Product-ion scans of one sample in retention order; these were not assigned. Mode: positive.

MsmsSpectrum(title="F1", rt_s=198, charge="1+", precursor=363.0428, msms=[(363.0434, 41), (353.0591, 100), (335.0486, 50), (317.0346, 7), (289.0981, 3), (271.0869, 4), (226.0499, 9), (208.0395, 22), (198.0552, 5), (180.0443, 7), (84.9602, 6)])

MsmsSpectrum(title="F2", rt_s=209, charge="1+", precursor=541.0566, msms=[(271.0318, 67), (156.0113, 100), (116.0278, 4), (108.0447, 20), (92.0500, 6)])

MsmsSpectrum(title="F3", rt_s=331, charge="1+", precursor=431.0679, msms=[(415.0348, 17), (344.9763, 100), (326.9701, 3), (310.8982, 3), (269.1476, 3), (258.9079, 3), (226.9514, 29), (158.9641, 33), (118.1229, 6), (118.0867, 4), (117.1396, 4), (114.0739, 5), (91.0579, 76), (90.9771, 43)])

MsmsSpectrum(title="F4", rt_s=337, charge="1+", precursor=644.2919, msms=[(314.1387, 31), (286.1074, 57), (268.0968, 100)])

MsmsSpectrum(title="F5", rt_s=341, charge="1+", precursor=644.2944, msms=[(314.1385, 29), (286.1073, 57), (268.0967, 100)])

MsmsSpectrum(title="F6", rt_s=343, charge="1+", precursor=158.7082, msms=[(127.0391, 5), (102.0919, 12), (96.0164, 5), (90.9772, 100)])

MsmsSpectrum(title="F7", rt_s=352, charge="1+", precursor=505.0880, msms=[(489.0549, 4), (418.9949, 100), (402.9668, 14), (400.9828, 16), (344.9779, 4), (167.0553, 26), (149.0447, 19), (91.0580, 44)])

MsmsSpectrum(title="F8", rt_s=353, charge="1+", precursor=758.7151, msms=[(477.4413, 16), (460.4150, 10), (213.1961, 33), (196.1696, 100), (184.0734, 5)])

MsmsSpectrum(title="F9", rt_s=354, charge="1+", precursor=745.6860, msms=[(464.4116, 3), (446.3986, 17), (200.1645, 100), (184.0730, 11), (182.1540, 75), (172.1335, 5), (86.0971, 3), (81.0704, 4)])

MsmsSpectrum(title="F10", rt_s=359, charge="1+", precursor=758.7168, msms=[(477.4419, 24), (460.4156, 10), (213.1961, 36), (196.1696, 100), (184.0735, 3)])

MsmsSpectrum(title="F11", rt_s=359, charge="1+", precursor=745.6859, msms=[(464.4096, 6), (446.3986, 14), (200.1645, 100), (184.0736, 3), (182.1541, 73), (172.1333, 8), (154.1225, 5)])

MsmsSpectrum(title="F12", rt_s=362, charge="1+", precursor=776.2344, msms=[(429.0894, 28), (373.0827, 11), (371.1014, 26), (359.0284, 54), (355.0703, 100), (342.9975, 9), (303.0214, 7), (299.0615, 79), (285.0102, 48), (283.0338, 6), (281.0529, 11), (268.9786, 16), (239.0958, 8), (227.0221, 7), (225.0427, 30), (223.0637, 24), (211.1897, 6), (210.1852, 9), (184.0737, 65), (167.0559, 25), (149.0453, 17), (91.0579, 65)])

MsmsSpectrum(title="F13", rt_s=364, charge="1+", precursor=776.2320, msms=[(429.0869, 33), (373.0811, 14), (371.1022, 24), (359.0280, 73), (355.0699, 100), (342.6596, 8), (303.0212, 9), (299.0620, 91), (297.0791, 10), (285.0098, 68), (281.0501, 12), (268.9789, 10), (239.0947, 13), (228.1957, 8), (225.0434, 24), (223.0635, 37), (221.0852, 13), (184.0733, 70), (175.0200, 8), (167.0559, 25), (149.0451, 15), (91.0578, 74)])

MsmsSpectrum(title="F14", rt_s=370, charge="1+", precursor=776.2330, msms=[(429.0884, 28), (373.0804, 10), (371.1017, 34), (359.0282, 55), (355.1115, 8), (355.0695, 100), (344.9767, 7), (299.0619, 95), (285.0097, 62), (283.0297, 9), (281.0503, 10), (268.9788, 10), (239.0962, 9), (225.0428, 26), (223.0636, 28), (221.0854, 8), (211.1881, 8), (210.1851, 13), (184.0733, 30), (167.0555, 30), (149.0449, 15), (91.0579, 59)])

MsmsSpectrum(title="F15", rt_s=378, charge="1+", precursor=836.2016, msms=[(563.0745, 12), (489.0558, 11), (478.1152, 7), (475.0041, 27), (418.9956, 61), (415.0367, 20), (371.3194, 6), (371.1025, 12), (359.0274, 33), (355.0695, 61), (344.9766, 15), (299.0608, 49), (285.0084, 39), (281.0496, 11), (268.9802, 6), (239.0961, 22), (225.0437, 20), (223.0645, 20), (221.0849, 12), (167.0554, 67), (149.0447, 45), (91.0580, 100)])

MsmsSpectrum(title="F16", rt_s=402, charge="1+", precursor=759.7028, msms=[(478.4398, 8), (460.4161, 12), (214.1802, 71), (213.1961, 9), (197.1732, 12), (196.1696, 100), (95.0860, 4)])

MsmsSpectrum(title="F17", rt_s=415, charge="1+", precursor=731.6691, msms=[(450.3921, 6), (418.3681, 5), (186.1845, 19), (186.1489, 100), (184.0735, 3), (168.1747, 4), (154.1226, 51), (109.1018, 6), (95.0859, 4)])

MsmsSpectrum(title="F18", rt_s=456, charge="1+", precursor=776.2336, msms=[(429.0880, 25), (415.0380, 8), (373.0810, 10), (371.1003, 25), (359.0286, 59), (355.0701, 99), (344.9771, 8), (341.0187, 8), (299.0616, 100), (285.0097, 69), (281.0496, 14), (268.9782, 18), (241.0928, 8), (239.0956, 21), (225.0431, 34), (223.0633, 27), (221.0842, 8), (211.1894, 11), (210.1853, 12), (167.0554, 29), (149.0449, 16), (91.0579, 72)])

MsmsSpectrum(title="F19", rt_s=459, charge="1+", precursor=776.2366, msms=[(429.0919, 25), (373.0814, 9), (371.1025, 18), (359.0277, 54), (355.0701, 100), (303.0197, 10), (299.0617, 94), (285.0095, 61), (281.0523, 15), (268.9791, 13), (241.0934, 14), (239.0954, 20), (228.1956, 8), (225.0424, 37), (223.0642, 27), (221.0847, 7), (211.1893, 21), (210.1843, 23), (184.0739, 8), (167.0556, 32), (149.0448, 18), (91.0579, 66)])

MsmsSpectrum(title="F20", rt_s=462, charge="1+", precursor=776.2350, msms=[(429.0901, 23), (373.0798, 9), (371.1035, 21), (359.0286, 57), (355.0700, 100), (341.0173, 8), (303.0212, 11), (299.0620, 82), (285.0103, 47), (281.0504, 11), (268.9784, 11), (241.0926, 18), (239.0951, 21), (227.0394, 9), (225.0426, 40), (223.0637, 30), (221.0842, 10), (211.1877, 11), (210.1853, 17), (167.0557, 23), (149.0452, 20), (91.0580, 53)])

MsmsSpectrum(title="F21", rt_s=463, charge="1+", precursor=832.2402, msms=[(429.0903, 9), (418.9951, 13), (415.0373, 9), (373.0802, 12), (359.0286, 30), (355.0700, 100), (344.9768, 16), (341.0193, 3), (303.0201, 5), (299.0618, 82), (285.0094, 32), (283.0308, 6), (281.0500, 12), (268.9784, 10), (239.1183, 3), (239.0951, 55), (225.0430, 24), (221.0843, 20), (167.0555, 29), (149.0450, 18), (91.0579, 45)])

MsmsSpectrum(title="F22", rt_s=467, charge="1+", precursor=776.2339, msms=[(429.0872, 27), (373.0800, 11), (371.1007, 16), (359.0286, 76), (355.0697, 100), (301.0615, 12), (299.0618, 96), (285.0096, 71), (281.0522, 14), (268.9798, 19), (241.0926, 12), (240.0973, 10), (239.0953, 24), (227.0221, 14), (225.0426, 52), (223.0632, 34), (221.0843, 12), (211.1887, 25), (210.1854, 20), (167.0555, 34), (149.0449, 23), (91.0579, 70)])

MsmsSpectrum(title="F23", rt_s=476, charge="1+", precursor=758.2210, msms=[(503.1031, 5), (429.0879, 9), (415.0366, 8), (400.9048, 3), (359.0285, 43), (355.0710, 13), (344.9765, 15), (342.9989, 3), (341.0168, 4), (299.0620, 100), (285.0095, 10), (283.0309, 8), (281.0504, 11), (239.0950, 23), (227.0225, 6), (225.0429, 19), (221.0857, 11), (167.0555, 34), (149.0450, 23), (91.0579, 33)])

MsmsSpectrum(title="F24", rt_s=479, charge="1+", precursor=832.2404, msms=[(429.0897, 7), (418.9959, 11), (415.0356, 12), (373.0823, 11), (359.0278, 29), (355.0699, 97), (355.0253, 5), (344.9765, 16), (303.0202, 8), (299.0619, 100), (285.0095, 45), (283.0305, 8), (281.0512, 12), (268.9787, 12), (239.1180, 4), (239.0948, 59), (227.0224, 7), (225.0436, 24), (221.0849, 18), (167.0555, 40), (149.0448, 27), (91.0579, 74)])

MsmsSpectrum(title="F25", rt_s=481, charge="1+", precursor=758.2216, msms=[(503.1062, 4), (429.0888, 12), (415.0378, 19), (359.0287, 41), (355.0717, 13), (344.9754, 16), (342.9955, 4), (324.9861, 4), (299.0619, 100), (285.0096, 8), (283.0318, 7), (281.0504, 11), (268.9784, 5), (239.0951, 26), (225.0428, 20), (221.0848, 12), (167.0555, 34), (149.0449, 24), (91.0580, 39), (75.0266, 3)])

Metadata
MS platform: Q Exactive
Preparation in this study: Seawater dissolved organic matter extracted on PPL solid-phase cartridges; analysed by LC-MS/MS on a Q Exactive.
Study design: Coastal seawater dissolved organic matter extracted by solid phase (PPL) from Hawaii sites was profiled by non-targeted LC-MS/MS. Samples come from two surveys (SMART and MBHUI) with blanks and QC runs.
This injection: run type: pooled QC
Data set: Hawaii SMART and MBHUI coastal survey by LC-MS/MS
